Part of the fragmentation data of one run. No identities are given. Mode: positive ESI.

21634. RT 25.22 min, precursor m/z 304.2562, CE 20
55.934, 100
61.038, 86
76.927, 16
91.920, 16
108.089, 16
141.890, 16
148.117, 82
176.908, 16
201.008, 16
225.279, 16
242.959, 39
262.319, 16
285.003, 16

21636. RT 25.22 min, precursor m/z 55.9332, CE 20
41.130, 3
47.878, 3
55.934, 100

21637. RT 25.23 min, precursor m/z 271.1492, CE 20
51.940, 100
146.818, 10
154.844, 10
204.859, 10
220.773, 10
254.246, 76
267.127, 10

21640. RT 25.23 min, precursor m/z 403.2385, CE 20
80.901, 43
129.845, 43
160.102, 43
164.955, 43
165.187, 43
218.262, 43
248.874, 100
292.292, 43
328.377, 43
355.108, 43
389.948, 43

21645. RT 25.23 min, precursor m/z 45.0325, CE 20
41.196, 100

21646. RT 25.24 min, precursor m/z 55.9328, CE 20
43.379, 100
43.859, 100

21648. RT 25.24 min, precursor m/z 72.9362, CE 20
42.170, 9
50.121, 9
52.472, 9
55.933, 100
64.367, 9

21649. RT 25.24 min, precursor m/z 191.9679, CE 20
55.055, 100
59.960, 14
62.897, 14
105.895, 14

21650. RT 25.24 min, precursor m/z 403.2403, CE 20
48.969, 19
61.953, 19
97.040, 19
100.883, 19
107.101, 19
151.870, 19
176.002, 19
180.987, 19
196.082, 19
215.273, 19
218.964, 19
220.936, 19
256.726, 19
283.855, 89
298.022, 19
316.943, 47
328.975, 100
345.202, 87

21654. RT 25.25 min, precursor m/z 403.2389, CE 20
96.909, 18
113.153, 18
132.090, 18
210.047, 18
216.927, 18
225.279, 18
248.813, 18
249.838, 80
275.744, 18
281.026, 64
337.811, 26
361.212, 50
397.408, 18
403.237, 100

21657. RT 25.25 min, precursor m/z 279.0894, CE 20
53.938, 29
55.933, 100
74.952, 31
90.947, 38
135.943, 28
145.941, 33
153.953, 52
158.972, 40
160.962, 79
161.968, 43
176.982, 26
177.963, 40
178.973, 26
178.981, 46
178.998, 39
191.176, 24
202.960, 37
220.010, 34

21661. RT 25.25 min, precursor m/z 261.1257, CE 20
120.834, 14
121.957, 56
129.969, 68
132.032, 13
139.955, 54
144.085, 13
171.079, 13
172.014, 59
216.756, 13
231.034, 13
242.242, 45
245.078, 13
253.736, 13
261.124, 100

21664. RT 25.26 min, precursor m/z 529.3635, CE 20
65.021, 23
112.060, 23
130.919, 23
165.086, 69
191.105, 100
193.118, 26
241.191, 23
293.697, 23
322.682, 23
338.296, 23
380.350, 23
410.854, 59
432.124, 23
450.107, 23
450.401, 23
461.941, 23
485.340, 92
486.203, 23

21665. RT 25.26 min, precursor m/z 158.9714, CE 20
43.016, 100
45.812, 13
46.495, 13
49.538, 13
56.941, 32
59.389, 13
68.679, 13
86.318, 13
114.725, 13
143.704, 13

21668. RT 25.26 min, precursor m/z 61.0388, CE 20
45.438, 100
54.300, 100

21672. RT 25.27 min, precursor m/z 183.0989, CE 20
41.038, 100
146.187, 11
159.018, 11
179.041, 11

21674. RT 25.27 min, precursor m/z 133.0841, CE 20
44.452, 100
46.313, 100
47.758, 100
61.661, 100
61.764, 100
67.717, 100
67.748, 100
81.425, 100
97.305, 100
105.539, 100
110.033, 100

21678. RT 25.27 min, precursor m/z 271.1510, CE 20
114.947, 100
132.901, 93
149.903, 93
151.934, 62
152.934, 88
168.948, 48
184.169, 21
192.910, 98
255.251, 55

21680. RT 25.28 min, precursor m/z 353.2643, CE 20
44.013, 52
45.033, 78
81.970, 13
85.886, 13
228.765, 13
247.208, 36
258.085, 13
276.910, 40
338.351, 13
348.088, 13
353.260, 100

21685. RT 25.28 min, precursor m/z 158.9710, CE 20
56.943, 100
57.011, 17
91.965, 17
98.995, 17
103.022, 72

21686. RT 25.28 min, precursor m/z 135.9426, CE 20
42.266, 90
44.161, 90
46.761, 90
48.398, 100
55.727, 90
60.392, 90
72.388, 90
114.923, 90
121.776, 90
130.663, 90

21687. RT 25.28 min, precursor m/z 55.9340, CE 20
48.857, 16
49.830, 16
55.934, 100

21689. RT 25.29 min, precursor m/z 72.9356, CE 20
51.529, 10
55.934, 100
56.022, 15

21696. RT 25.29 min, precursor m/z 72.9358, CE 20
46.701, 43
54.050, 43
55.933, 100
61.992, 43
66.161, 43

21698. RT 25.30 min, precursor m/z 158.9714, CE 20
54.050, 15
55.935, 90
56.943, 100
56.952, 20
122.911, 15
156.102, 15

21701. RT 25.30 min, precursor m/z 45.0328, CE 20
42.364, 100

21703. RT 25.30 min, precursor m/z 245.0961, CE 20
71.084, 100
78.101, 15
78.112, 15
125.020, 15
125.932, 15
132.915, 15
151.850, 15
158.052, 15
160.843, 15
179.780, 15
185.232, 15
185.946, 53
185.962, 17

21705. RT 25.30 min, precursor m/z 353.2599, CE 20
42.989, 12
45.032, 100
68.038, 12
106.057, 12
121.097, 12
137.060, 12
152.056, 12
162.858, 12
174.986, 78
175.024, 12
226.167, 12
235.740, 12
261.980, 35
262.009, 12
283.217, 12
315.719, 12
317.887, 29

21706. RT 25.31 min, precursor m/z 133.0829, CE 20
42.504, 100
43.418, 100
52.472, 100
70.379, 100
72.087, 100
94.334, 100
95.770, 100
97.648, 100
113.680, 100
114.319, 100
124.876, 100

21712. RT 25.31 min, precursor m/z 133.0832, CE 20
45.676, 24
56.783, 24
57.934, 100
62.879, 24
82.606, 24
89.029, 24
99.330, 24
105.853, 24
109.730, 24
112.260, 24

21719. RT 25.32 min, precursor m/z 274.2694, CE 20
56.943, 47
81.888, 14
95.102, 14
136.017, 14
162.145, 14
168.050, 74
177.993, 14
188.218, 14
194.988, 65
200.998, 52
234.737, 14
256.253, 100
271.900, 67
274.271, 65

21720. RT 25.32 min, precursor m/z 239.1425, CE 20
41.994, 7
45.032, 100
89.063, 43
105.922, 7
143.042, 30
163.810, 7
174.984, 26
181.093, 7
226.865, 7

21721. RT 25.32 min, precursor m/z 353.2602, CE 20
45.035, 100
61.038, 77
75.963, 14
96.064, 14
118.031, 14
129.044, 14
185.810, 14
193.218, 14
214.856, 52
242.174, 14
253.110, 14
331.694, 14

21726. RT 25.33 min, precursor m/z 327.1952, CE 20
75.889, 18
131.002, 54
132.903, 100
133.084, 74
165.161, 18
179.066, 66
204.993, 80
222.012, 18
236.917, 96
251.258, 18
255.808, 18
264.048, 18
270.069, 18
270.265, 18

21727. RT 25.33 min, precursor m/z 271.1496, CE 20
55.933, 73
61.926, 19
68.085, 19
103.043, 19
123.841, 19
150.934, 100
194.212, 19
216.904, 19
237.985, 19
239.953, 19

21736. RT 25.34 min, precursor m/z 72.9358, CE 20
40.806, 19
40.840, 19
51.556, 19
57.197, 19
58.410, 19
68.755, 19
71.386, 19
72.936, 100

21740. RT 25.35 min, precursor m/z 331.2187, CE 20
55.933, 51
60.033, 74
80.946, 42
102.946, 61
144.962, 54
148.986, 80
164.975, 74
167.913, 68
175.904, 57
178.919, 65
194.937, 81
199.868, 39
209.963, 51
224.885, 46
230.895, 43
241.953, 48
273.097, 48
331.219, 100

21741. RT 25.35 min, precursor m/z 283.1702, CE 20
45.034, 75
46.036, 92
55.600, 14
57.069, 59
57.916, 14
58.232, 14
59.047, 100
62.054, 14
73.028, 84
89.761, 14
125.639, 14
133.438, 14
136.123, 14
162.654, 14
174.591, 14
181.664, 14
268.707, 14
274.623, 14

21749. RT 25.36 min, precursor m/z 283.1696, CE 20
41.038, 5
41.493, 4
43.054, 47
45.033, 100
55.054, 27
56.442, 4
57.069, 73
64.448, 4
66.366, 4
69.100, 4
70.653, 4
73.644, 4
75.424, 4
98.955, 31
123.116, 17
133.084, 19
177.107, 16
197.027, 19

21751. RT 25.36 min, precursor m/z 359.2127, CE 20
45.039, 19
57.068, 100
67.013, 19
71.955, 19
174.139, 19
175.869, 19
209.935, 96
215.116, 19
231.858, 100
232.884, 92
261.930, 67
346.349, 19
359.214, 73

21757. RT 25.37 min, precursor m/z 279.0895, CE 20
55.934, 38
56.942, 100
70.957, 43
107.949, 41
114.981, 73
116.973, 59
118.943, 50
135.944, 33
144.953, 18
153.953, 23
160.965, 49
160.988, 38
178.998, 41
180.109, 62
195.974, 78
201.046, 52
205.014, 40
218.042, 90

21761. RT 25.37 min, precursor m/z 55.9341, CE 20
42.430, 100
47.210, 100

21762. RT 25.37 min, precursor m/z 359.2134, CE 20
43.054, 100
65.038, 13
107.956, 13
137.878, 13
175.186, 13
225.220, 13
262.809, 65
277.988, 59

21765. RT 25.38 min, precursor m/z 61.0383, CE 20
43.983, 100
47.773, 17
48.731, 17

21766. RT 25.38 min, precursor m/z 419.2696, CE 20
61.037, 30
63.920, 5
76.039, 5
133.075, 5
193.201, 5
246.071, 5
254.778, 5
283.079, 5
359.221, 11
419.270, 100

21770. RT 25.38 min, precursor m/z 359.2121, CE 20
66.033, 28
80.971, 28
116.021, 28
139.133, 28
175.817, 28
192.979, 41
203.040, 28
207.019, 28
208.919, 100
225.100, 28
235.277, 28
238.917, 28
240.893, 75
294.791, 28
300.170, 28
303.671, 28
311.227, 28
359.212, 59

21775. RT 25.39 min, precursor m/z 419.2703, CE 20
61.038, 25
69.098, 5
167.110, 5
168.021, 5
193.988, 5
233.737, 5
263.829, 5
276.933, 19
303.205, 5
333.400, 8
334.063, 5
357.828, 9
361.217, 15
375.239, 5
417.758, 5
419.271, 100

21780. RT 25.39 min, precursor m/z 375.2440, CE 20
50.919, 2
89.124, 2
99.897, 2
182.063, 2
183.879, 2
188.913, 7
241.160, 2
270.022, 8
294.252, 2
321.684, 2
327.830, 2
332.881, 9
333.983, 2
335.746, 2
375.244, 100

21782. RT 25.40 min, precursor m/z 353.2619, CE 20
42.070, 16
45.032, 68
61.037, 57
74.890, 16
96.036, 16
178.224, 16
189.830, 16
212.819, 16
220.938, 62
227.121, 43
234.927, 30
239.977, 16
282.857, 100
315.663, 16
331.208, 46
332.869, 16

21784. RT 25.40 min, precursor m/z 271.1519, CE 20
51.022, 100
55.053, 36
56.058, 18
60.901, 18
100.075, 88
121.067, 26
152.040, 18
200.255, 18
203.863, 18
226.796, 18
242.244, 58
245.954, 72
254.249, 74
255.243, 60

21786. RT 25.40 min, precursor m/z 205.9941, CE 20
69.056, 20
72.934, 27
121.849, 20
123.029, 68
129.967, 100
131.125, 20
136.065, 20
165.990, 20
166.941, 73
185.793, 20
190.109, 20

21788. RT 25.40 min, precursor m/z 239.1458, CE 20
45.033, 100
55.934, 13
56.963, 7
89.057, 11
90.063, 10
130.999, 7
133.083, 8

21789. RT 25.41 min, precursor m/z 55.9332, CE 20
55.934, 100

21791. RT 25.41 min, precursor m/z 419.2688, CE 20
212.244, 14
251.986, 68
269.978, 68
300.954, 14
384.881, 14
401.296, 14
419.272, 100

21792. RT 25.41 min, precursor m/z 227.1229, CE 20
55.017, 100
63.061, 31
89.085, 31
120.096, 31
135.044, 31
135.889, 31

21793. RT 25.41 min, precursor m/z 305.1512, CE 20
107.931, 68
143.083, 87
149.989, 14
152.910, 14
164.003, 14
215.794, 14
232.772, 14
234.213, 14
254.317, 14
263.989, 38
265.749, 14
266.796, 16
305.155, 100

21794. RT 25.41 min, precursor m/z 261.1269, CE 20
72.087, 48
113.973, 12
118.089, 7
149.184, 7
154.121, 7
176.979, 30
221.937, 7
235.108, 7
249.746, 7
261.126, 100

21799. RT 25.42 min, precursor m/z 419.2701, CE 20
63.066, 8
67.046, 8
83.894, 8
97.040, 8
119.913, 8
121.857, 8
131.009, 8
137.167, 8
140.985, 9
186.840, 8
263.196, 8
269.268, 8
284.030, 8
302.073, 8
328.041, 8
342.891, 8
383.987, 8
419.268, 100

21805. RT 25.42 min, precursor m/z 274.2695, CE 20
71.095, 19
87.914, 19
186.935, 52
198.934, 100
226.167, 19
244.940, 19
271.937, 19
274.271, 98

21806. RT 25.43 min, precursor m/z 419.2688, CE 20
57.070, 15
64.998, 4
191.140, 4
197.131, 4
208.864, 4
209.105, 4
226.838, 11
265.076, 4
301.043, 7
309.096, 4
316.736, 4
320.930, 10
329.408, 4
344.036, 6
381.856, 4
387.940, 4
393.333, 4
419.268, 100

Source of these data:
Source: Homo sapiens
Instrument: Bruker TIMS tof MS
Study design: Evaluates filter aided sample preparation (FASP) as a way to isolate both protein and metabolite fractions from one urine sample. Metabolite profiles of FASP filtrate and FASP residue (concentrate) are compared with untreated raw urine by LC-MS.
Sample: extract: FASP filtrate; material: urine; factor: Metabolite peak Area; sample source: Urine
Study: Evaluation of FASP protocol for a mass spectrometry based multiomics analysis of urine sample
